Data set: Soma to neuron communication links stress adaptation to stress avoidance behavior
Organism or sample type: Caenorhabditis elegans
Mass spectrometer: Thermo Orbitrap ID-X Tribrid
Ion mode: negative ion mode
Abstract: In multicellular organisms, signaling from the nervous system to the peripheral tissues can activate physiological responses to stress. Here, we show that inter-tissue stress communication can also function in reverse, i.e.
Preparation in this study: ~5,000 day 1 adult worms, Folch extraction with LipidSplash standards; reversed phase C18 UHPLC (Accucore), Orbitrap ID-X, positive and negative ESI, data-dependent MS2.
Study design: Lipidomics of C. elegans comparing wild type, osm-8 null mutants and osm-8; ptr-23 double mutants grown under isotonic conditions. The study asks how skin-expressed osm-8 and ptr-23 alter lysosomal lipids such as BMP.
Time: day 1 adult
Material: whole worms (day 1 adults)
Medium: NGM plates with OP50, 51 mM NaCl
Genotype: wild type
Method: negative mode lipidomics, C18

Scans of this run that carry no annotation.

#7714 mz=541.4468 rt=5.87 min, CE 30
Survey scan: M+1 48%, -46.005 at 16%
59.0137: 4; 92.9140: 3; 110.8708: 2; 215.9203: 3; 295.2649: 6; 295.3523: 3; 357.0119: 2; 411.3867: 3; 541.4483: 100

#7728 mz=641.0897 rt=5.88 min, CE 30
94.9971: 69; 113.0605: 56; 295.2642: 100; 584.9023: 45; 588.1926: 43

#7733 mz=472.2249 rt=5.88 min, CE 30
59.0139: 100; 189.2059: 66; 295.2639: 92; 320.1353: 71; 472.2304: 80

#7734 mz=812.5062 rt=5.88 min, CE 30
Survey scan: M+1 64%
283.2627: 100; 408.2053: 78; 416.9578: 83; 496.7980: 81

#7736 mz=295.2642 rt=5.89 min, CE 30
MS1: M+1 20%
295.1759: 1; 295.2642: 100; 295.3508: 1

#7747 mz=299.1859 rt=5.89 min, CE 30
59.0139: 100; 87.0088: 81; 113.0616: 41; 160.9490: 30; 217.0046: 66

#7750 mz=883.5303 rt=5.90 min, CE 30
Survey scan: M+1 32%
255.2135: 27; 299.2014: 37; 301.2175: 100; 302.2218: 80; 343.9450: 29; 809.5010: 27

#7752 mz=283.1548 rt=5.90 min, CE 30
283.2642: 100; 283.3463: 1

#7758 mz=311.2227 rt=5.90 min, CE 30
80.8727: 42; 81.9800: 53; 87.0985: 46; 311.2227: 100

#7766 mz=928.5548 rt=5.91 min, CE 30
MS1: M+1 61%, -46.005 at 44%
115.0401: 41; 128.9138: 27; 157.0503: 26; 281.2505: 100; 330.9262: 27; 898.2219: 27

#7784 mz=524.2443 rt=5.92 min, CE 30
59.0142: 87; 61.9884: 95; 99.0087: 99; 212.1880: 74; 235.7302: 91; 310.8175: 96; 340.8869: 83; 407.6865: 100

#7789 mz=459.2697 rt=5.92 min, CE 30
52.0556: 27; 59.0140: 100; 80.0827: 32; 113.0612: 28

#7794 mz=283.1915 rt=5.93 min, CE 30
283.1836: 1; 283.1979: 1; 283.2643: 100; 283.3297: 1; 283.3463: 1

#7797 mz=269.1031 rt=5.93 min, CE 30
50.5835: 74; 55.1472: 83; 61.7458: 83; 62.3043: 81; 73.7073: 82; 106.3885: 100

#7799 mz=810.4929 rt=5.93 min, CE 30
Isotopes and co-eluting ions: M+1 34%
111.9221: 59; 115.1516: 61; 283.2656: 100; 683.5615: 65

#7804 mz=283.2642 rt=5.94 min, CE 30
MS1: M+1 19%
283.2642: 100; 283.3300: 1; 283.3463: 1

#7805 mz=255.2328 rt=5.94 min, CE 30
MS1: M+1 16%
104.8833: 1; 255.2325: 100

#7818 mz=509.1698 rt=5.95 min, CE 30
59.0138: 41; 104.9429: 29; 242.8890: 30; 348.6997: 24; 425.0768: 35; 493.1381: 100

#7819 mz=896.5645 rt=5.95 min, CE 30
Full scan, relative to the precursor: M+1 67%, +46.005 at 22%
224.0734: 15; 281.2481: 100; 300.1888: 14; 315.2004: 14

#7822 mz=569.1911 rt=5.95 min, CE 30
151.9652: 37; 283.2645: 54; 391.2949: 36; 461.9736: 33; 493.1372: 100; 511.4148: 40

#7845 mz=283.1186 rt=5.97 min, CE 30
282.2510: 1; 283.1833: 1; 283.1978: 1; 283.2642: 100; 283.3293: 1; 283.3463: 1

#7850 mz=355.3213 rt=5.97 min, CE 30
59.0139: 96; 63.9737: 68; 102.0963: 83; 238.7346: 65; 309.3181: 100

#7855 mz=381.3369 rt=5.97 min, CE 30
88.9053: 14; 246.1184: 13; 283.2675: 19; 381.3413: 100

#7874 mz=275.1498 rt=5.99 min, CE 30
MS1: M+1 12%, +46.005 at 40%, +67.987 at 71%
59.0139: 94; 87.0090: 47; 99.0456: 30; 143.0722: 42; 275.1534: 100

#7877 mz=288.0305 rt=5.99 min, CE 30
59.0138: 100; 185.9627: 5; 203.9726: 13; 227.9733: 13; 228.9809: 5

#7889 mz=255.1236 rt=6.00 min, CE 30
199.2235: 58; 255.1234: 100

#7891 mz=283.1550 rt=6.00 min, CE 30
283.1836: 1; 283.1988: 1; 283.2643: 100; 283.3296: 1; 283.3461: 1

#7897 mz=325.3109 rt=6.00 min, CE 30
59.0141: 12; 66.0891: 13; 135.8902: 12; 160.9025: 12; 281.2467: 12; 325.3133: 100

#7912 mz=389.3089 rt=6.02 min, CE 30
59.0138: 100; 87.0087: 7

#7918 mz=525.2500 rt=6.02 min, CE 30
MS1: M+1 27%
99.0065: 7; 163.1893: 6; 168.0364: 5; 277.8808: 5; 359.1535: 100; 427.2151: 44; 428.2226: 8; 443.2464: 16; 443.7111: 6; 465.2290: 56

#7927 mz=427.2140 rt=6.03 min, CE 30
59.0138: 6; 75.0090: 4; 100.0394: 3; 241.8276: 3; 427.2162: 100

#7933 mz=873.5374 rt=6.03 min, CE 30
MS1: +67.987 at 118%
198.8680: 17; 281.2490: 100; 293.2123: 90; 301.2166: 23; 311.2791: 22

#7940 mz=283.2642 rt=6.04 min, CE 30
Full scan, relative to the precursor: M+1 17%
283.1841: 1; 283.1989: 1; 283.2643: 100; 283.3300: 1; 283.3461: 1

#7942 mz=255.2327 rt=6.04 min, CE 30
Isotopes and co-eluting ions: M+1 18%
54.9204: 1; 56.9371: 1; 87.0090: 1; 165.0925: 1; 255.2326: 100

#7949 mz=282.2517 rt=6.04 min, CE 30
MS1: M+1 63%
51.9607: 6; 87.0103: 7; 99.0450: 7; 119.9316: 8; 137.8283: 7; 209.1666: 6; 282.2521: 100

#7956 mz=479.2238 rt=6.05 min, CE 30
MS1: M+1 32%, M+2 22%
59.0139: 100; 114.1559: 98; 357.3799: 88; 426.2295: 83

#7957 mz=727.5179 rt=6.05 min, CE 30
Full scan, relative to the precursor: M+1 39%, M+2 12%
129.1373: 7; 359.1535: 100; 427.2156: 61; 443.2492: 30; 518.3997: 7; 643.5499: 9

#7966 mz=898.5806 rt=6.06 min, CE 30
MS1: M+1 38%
171.1033: 31; 281.2501: 100; 282.2514: 64; 317.2134: 57

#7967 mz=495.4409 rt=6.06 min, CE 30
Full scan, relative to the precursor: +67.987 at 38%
69.9584: 12; 83.0567: 12; 288.8029: 12; 495.4474: 100

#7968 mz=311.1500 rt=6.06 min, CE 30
77.9442: 99; 223.2075: 100
